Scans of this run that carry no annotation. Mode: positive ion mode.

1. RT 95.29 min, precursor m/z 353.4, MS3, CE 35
major, 20-50%:
195.2
dominant, 50-100%:
227.2 171.5

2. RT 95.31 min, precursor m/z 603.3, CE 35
trace, 0-5%:
593.4 568.4 566.4 540.9 525.9 469.2 463.4 423.1 315.4 271.3 245.3 224.9 219.3 208.9 203.1 199.1 189.1
minor, 5-20%:
584.8 441.4 379.6 343.4 317.0 259.4
major, 20-50%:
335.2
dominant, 50-100%:
585.4 361.4 287.3 269.2

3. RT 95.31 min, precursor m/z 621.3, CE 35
trace, 0-5%:
519.7
minor, 5-20%:
577.5 560.4 527.8 503.2 479.8 434.5 424.2 265.1 219.7 208.5
major, 20-50%:
603.7 559.4 509.2 506.7 408.2 401.8 371.9 273.0 243.4 187.1
dominant, 50-100%:
603.0 432.8 361.3

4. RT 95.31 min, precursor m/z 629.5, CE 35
trace, 0-5%:
612.5 585.6 549.5 531.5 529.6 527.7 519.7 513.6 501.6 487.3 427.7 385.6 351.1 233.4 231.5
minor, 5-20%:
593.4 555.6 515.5 369.4 345.2
dominant, 50-100%:
611.5

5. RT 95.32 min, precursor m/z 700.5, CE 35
minor, 5-20%:
588.7 407.8
major, 20-50%:
684.0 681.5 631.6 509.1 472.6
dominant, 50-100%:
683.0 643.5 642.4 603.4 575.3 490.7 383.5 309.2

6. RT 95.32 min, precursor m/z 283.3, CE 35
trace, 0-5%:
241.2 225.3 171.1 165.0 163.2 156.9 148.9 137.1 129.1 121.5 94.9
minor, 5-20%:
227.2 213.1 199.0 185.1
major, 20-50%:
247.2
dominant, 50-100%:
265.3

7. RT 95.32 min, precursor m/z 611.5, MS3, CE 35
trace, 0-5%:
455.3 441.4
minor, 5-20%:
553.7 519.9 495.6 457.4 439.4 433.5 425.6 421.5 395.8 369.6 367.4 279.4
major, 20-50%:
385.7
dominant, 50-100%:
593.6 555.8

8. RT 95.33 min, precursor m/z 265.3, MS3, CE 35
trace, 0-5%:
151.2 137.2 122.6 109.0 104.8
minor, 5-20%:
191.2 149.1 121.1
dominant, 50-100%:
247.3

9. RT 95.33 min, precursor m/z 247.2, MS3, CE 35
minor, 5-20%:
163.2 123.2
major, 20-50%:
191.3 179.0 161.1 149.0 121.1
dominant, 50-100%:
135.1

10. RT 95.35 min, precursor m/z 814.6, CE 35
trace, 0-5%:
778.8 771.3 641.0 457.5
minor, 5-20%:
795.4
dominant, 50-100%:
796.5

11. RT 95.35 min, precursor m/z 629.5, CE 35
trace, 0-5%:
555.7 537.6 519.6 513.7 489.3 439.4 407.3 383.5 277.0
minor, 5-20%:
611.0 593.5 515.5
dominant, 50-100%:
611.6

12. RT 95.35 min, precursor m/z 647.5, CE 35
trace, 0-5%:
630.2 573.3 565.9 555.5 517.5 463.4 365.5 231.0
minor, 5-20%:
531.3 529.3 513.2 395.6 381.9 287.4
major, 20-50%:
611.6
dominant, 50-100%:
629.5

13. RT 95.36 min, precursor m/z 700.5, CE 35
major, 20-50%:
682.4 665.3 615.4 407.5
dominant, 50-100%:
683.8 654.7 631.7 333.4

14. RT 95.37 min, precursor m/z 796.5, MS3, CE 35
dominant, 50-100%:
500.4 308.8 206.5

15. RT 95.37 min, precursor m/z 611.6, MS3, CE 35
minor, 5-20%:
557.7 549.9 531.7 523.5 513.2 497.4 455.4 451.7 447.5 431.2 425.4 423.6 403.6 387.3 385.4 379.6 371.3 369.5 325.2 253.3 241.2 225.3 213.0
major, 20-50%:
537.7 501.7
dominant, 50-100%:
593.6 555.5 519.6

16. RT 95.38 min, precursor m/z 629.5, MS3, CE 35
minor, 5-20%:
614.9 599.3 517.4 457.3 431.4 335.3 279.3
major, 20-50%:
601.9 557.6 555.4 542.8 519.6 473.4 459.5 399.6 361.3 277.6 211.3
dominant, 50-100%:
611.6 464.6 437.0 385.4

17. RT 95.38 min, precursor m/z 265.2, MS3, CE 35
trace, 0-5%:
207.4 191.2 169.1 165.2 126.9 113.0 109.2 98.5 95.1
minor, 5-20%:
223.3 181.3 177.0 135.1
dominant, 50-100%:
247.2

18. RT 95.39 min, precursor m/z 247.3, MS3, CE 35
minor, 5-20%:
164.8 109.1 96.9
major, 20-50%:
205.3 198.2 191.1 177.1 148.9 123.1 106.9
dominant, 50-100%:
163.2 135.0

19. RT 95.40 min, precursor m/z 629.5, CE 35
trace, 0-5%:
593.6 570.2 569.4 537.4 535.8 529.5 501.8 483.4 463.7 439.4 318.2
minor, 5-20%:
555.5 515.6 513.4
dominant, 50-100%:
611.5

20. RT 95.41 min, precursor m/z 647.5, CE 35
trace, 0-5%:
589.6 526.4 521.4 505.5 495.5 393.4 391.3 371.6 351.3 331.4 327.1 261.3 243.3
minor, 5-20%:
555.6 549.7 517.4 307.3
major, 20-50%:
611.5
dominant, 50-100%:
629.7

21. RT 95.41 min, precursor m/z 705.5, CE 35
trace, 0-5%:
607.8 594.5 533.0 517.6 375.5 335.4 309.1 284.8
minor, 5-20%:
671.7 670.7 659.7 605.6 587.4 581.6 548.7 548.1 407.1 391.5 376.2 351.2
major, 20-50%:
688.7 606.7 547.4 410.4 354.3
dominant, 50-100%:
687.7 409.4 353.3

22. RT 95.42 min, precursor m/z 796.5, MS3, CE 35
minor, 5-20%:
665.5 632.3 338.4
major, 20-50%:
778.8 704.0 500.7 221.4
dominant, 50-100%:
613.5 418.1 339.1 208.6

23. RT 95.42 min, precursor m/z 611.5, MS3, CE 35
minor, 5-20%:
557.7 514.3 499.4 497.7 445.7 429.7 391.2 267.1 226.3
major, 20-50%:
593.5 565.6 537.7 501.6 467.8 452.7 441.7 439.4 423.6 413.6 399.6 393.6 374.0 323.4 265.0
dominant, 50-100%:
555.4 519.3 407.4 335.3

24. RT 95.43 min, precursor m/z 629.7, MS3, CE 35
trace, 0-5%:
379.5 298.2
minor, 5-20%:
555.7 529.6 459.5 309.1
major, 20-50%:
629.5 489.7 443.6
dominant, 50-100%:
611.5

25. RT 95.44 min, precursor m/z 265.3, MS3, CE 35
trace, 0-5%:
209.2 191.5 163.2 139.0 123.1 108.6
minor, 5-20%:
195.2 193.0 183.0 165.0 149.1 135.1 121.1
dominant, 50-100%:
247.3

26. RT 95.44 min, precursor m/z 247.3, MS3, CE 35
minor, 5-20%:
205.0
major, 20-50%:
191.3 176.9 135.3 123.3 112.4 106.9
dominant, 50-100%:
163.2 149.0 121.2 95.0

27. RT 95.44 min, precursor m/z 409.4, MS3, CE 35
trace, 0-5%:
354.1 309.3
minor, 5-20%:
407.4
major, 20-50%:
205.4
dominant, 50-100%:
353.4

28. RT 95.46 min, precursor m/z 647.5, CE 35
trace, 0-5%:
630.3 579.5 533.2 451.5 427.8 405.2 397.4 389.8 295.3
minor, 5-20%:
573.5 563.5 559.4 337.3 333.4
major, 20-50%:
611.8
dominant, 50-100%:
629.6

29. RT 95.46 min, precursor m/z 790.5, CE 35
trace, 0-5%:
753.3 735.7 711.4 549.6 436.5 349.9 310.1
minor, 5-20%:
773.6 677.9 613.7 531.6
major, 20-50%:
631.6
dominant, 50-100%:
772.4 754.4 672.4 654.5

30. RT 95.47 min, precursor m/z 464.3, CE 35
trace, 0-5%:
390.1 292.5
major, 20-50%:
310.3
dominant, 50-100%:
446.3

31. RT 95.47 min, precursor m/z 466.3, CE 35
trace, 0-5%:
423.7 383.1 269.3
minor, 5-20%:
436.0 424.3
dominant, 50-100%:
449.3

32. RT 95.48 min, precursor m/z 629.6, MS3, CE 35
minor, 5-20%:
537.7 515.4 503.5 380.9 371.5 313.5 221.2
major, 20-50%:
555.7 519.4 392.9 387.5 383.5 349.5
dominant, 50-100%:
611.5 593.5 277.4

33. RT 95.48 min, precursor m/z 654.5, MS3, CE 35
minor, 5-20%:
636.6 574.6 318.3
major, 20-50%:
556.9 300.2 220.0
dominant, 50-100%:
392.4

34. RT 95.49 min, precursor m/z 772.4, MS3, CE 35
minor, 5-20%:
754.9 736.6 613.5 567.2 354.8
dominant, 50-100%:
754.3 631.5

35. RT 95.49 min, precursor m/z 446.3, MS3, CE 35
dominant, 50-100%:
292.3

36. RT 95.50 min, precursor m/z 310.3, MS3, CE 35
major, 20-50%:
111.1
dominant, 50-100%:
292.8 114.0

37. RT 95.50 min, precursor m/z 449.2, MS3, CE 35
minor, 5-20%:
403.5 181.0
major, 20-50%:
433.6 413.6 406.3
dominant, 50-100%:
309.1 294.6

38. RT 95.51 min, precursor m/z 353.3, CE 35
trace, 0-5%:
279.2 263.2
minor, 5-20%:
243.2
major, 20-50%:
261.3
dominant, 50-100%:
335.3

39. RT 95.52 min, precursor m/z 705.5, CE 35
trace, 0-5%:
686.7 647.9 627.4 580.0 577.6 575.6 560.6 553.4 529.3 453.7 407.7 357.3 335.4 246.6
minor, 5-20%:
688.7 606.5 587.6 548.4 410.5 375.5 352.0
major, 20-50%:
605.5 547.3
dominant, 50-100%:
687.6 409.4 353.4

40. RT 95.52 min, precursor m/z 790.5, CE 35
trace, 0-5%:
773.4 713.6 637.7 631.5 570.8 432.9
minor, 5-20%:
739.1 737.1 736.4 633.4 624.0 613.6 531.3
major, 20-50%:
672.3
dominant, 50-100%:
772.4 754.4 654.5

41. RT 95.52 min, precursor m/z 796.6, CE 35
trace, 0-5%:
740.4 600.8
minor, 5-20%:
742.9 681.5 554.4 328.4
major, 20-50%:
779.7 759.0
dominant, 50-100%:
778.4 489.8

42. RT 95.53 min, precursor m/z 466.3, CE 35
trace, 0-5%:
439.5 418.2 406.3 311.5 299.6 190.1
minor, 5-20%:
365.0
major, 20-50%:
424.1
dominant, 50-100%:
449.3

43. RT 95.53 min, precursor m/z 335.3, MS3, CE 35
trace, 0-5%:
259.0 207.3 193.1 179.0 160.9 149.0 146.9 143.3 132.8
minor, 5-20%:
317.3 279.4 243.2 241.3 231.2 211.2 199.1
dominant, 50-100%:
277.2

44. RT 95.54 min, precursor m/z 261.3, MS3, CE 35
trace, 0-5%:
205.2 203.1 173.3 145.0 76.9
minor, 5-20%:
187.1 163.1 161.1 149.0 132.9 120.8 113.2
major, 20-50%:
233.3 201.3
dominant, 50-100%:
243.2

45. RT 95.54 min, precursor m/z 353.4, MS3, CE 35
major, 20-50%:
261.3
dominant, 50-100%:
317.5 262.9 195.3

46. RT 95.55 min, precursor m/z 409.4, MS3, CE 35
trace, 0-5%:
372.9
minor, 5-20%:
195.0
dominant, 50-100%:
353.3

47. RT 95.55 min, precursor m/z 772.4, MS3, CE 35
trace, 0-5%:
351.2
minor, 5-20%:
736.9 711.5 685.9 654.5 614.0 613.3
major, 20-50%:
389.4 337.4
dominant, 50-100%:
754.4 631.5

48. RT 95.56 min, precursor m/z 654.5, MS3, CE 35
trace, 0-5%:
455.8
minor, 5-20%:
538.6 300.2 294.4 238.5
major, 20-50%:
636.4 556.6 374.1 318.2
dominant, 50-100%:
392.2

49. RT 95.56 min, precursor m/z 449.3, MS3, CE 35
minor, 5-20%:
294.2 265.2 155.0
dominant, 50-100%:
351.8 293.2

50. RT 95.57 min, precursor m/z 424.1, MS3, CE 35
minor, 5-20%:
307.8
major, 20-50%:
210.1 155.8
dominant, 50-100%:
308.4 283.1 154.8

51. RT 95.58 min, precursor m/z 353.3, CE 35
trace, 0-5%:
311.8 279.1 263.3 177.1 173.2 149.1
minor, 5-20%:
243.2
major, 20-50%:
261.3
dominant, 50-100%:
335.3

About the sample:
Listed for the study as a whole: food metagenome, blank sample
MS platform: LTQ-FT (Thermo Fisher Scientific)
Sample: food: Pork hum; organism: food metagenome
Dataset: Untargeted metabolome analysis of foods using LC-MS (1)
